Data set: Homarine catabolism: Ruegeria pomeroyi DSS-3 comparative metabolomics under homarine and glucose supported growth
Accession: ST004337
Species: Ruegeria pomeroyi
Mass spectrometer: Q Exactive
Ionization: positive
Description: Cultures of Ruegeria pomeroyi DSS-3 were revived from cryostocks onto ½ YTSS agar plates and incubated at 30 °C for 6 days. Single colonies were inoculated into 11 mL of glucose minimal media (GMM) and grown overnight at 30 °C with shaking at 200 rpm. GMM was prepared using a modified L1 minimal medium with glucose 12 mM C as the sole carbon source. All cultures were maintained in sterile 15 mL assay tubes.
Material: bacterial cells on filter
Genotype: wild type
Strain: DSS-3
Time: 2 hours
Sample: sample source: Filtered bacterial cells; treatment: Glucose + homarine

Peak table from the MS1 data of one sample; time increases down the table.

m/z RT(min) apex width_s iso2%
280.1026 12.79 1.9e4 16 -
429.0397 12.79 1.7e4 19 -
219.0975 12.80 2.0e4 13 -
491.0325 12.80 1.6e4 20 -
156.9906 12.82 1.8e4 46 -
324.0590 12.85 9.4e4 12 -
346.0408 12.85 3.5e4 12 -
450.0190 12.85 2.9e4 22 -
291.1185 12.85 2.4e4 10 -
428.0366 12.87 1.1e5 23 -
200.9746 12.90 6.9e4 9 -
255.0288 12.90 2.1e4 10 -
178.9926 12.92 1.8e5 11 -
194.9667 12.92 2.1e4 15 -
240.9669 12.95 1.8e4 10 -
60.0672 13.00 2.4e4 13 -
276.1553 13.00 2.2e4 12 -
283.0189 13.00 2.0e4 23 -
506.0996 13.02 3.4e4 14 -
106.0526 13.02 1.8e4 10 -
484.1167 13.05 9.9e4 14 8
198.9647 13.05 2.6e4 9 -
60.0673 13.08 2.7e4 8 -
140.0372 13.10 2.1e4 36 -
106.0528 13.10 2.0e4 14 -
218.9364 13.12 5.6e4 82 -
378.8622 13.12 1.6e4 37 -
400.8873 13.13 4.4e4 57 -
275.9278 13.15 1.9e4 75 -
427.0950 13.18 1.9e4 19 -
219.0052 13.18 1.7e4 14 -
138.0913 13.22 6.7e4 42 -
291.1185 13.22 2.0e4 12 -
259.9504 13.23 1.8e4 49 -
232.1404 13.23 1.6e4 10 -
300.9767 13.25 4.7e4 68 -
868.1371 13.25 1.9e4 16 -
316.9538 13.25 1.7e4 20 -
103.0870 13.28 1.8e5 4 -
69.0454 13.28 1.7e5 4 -
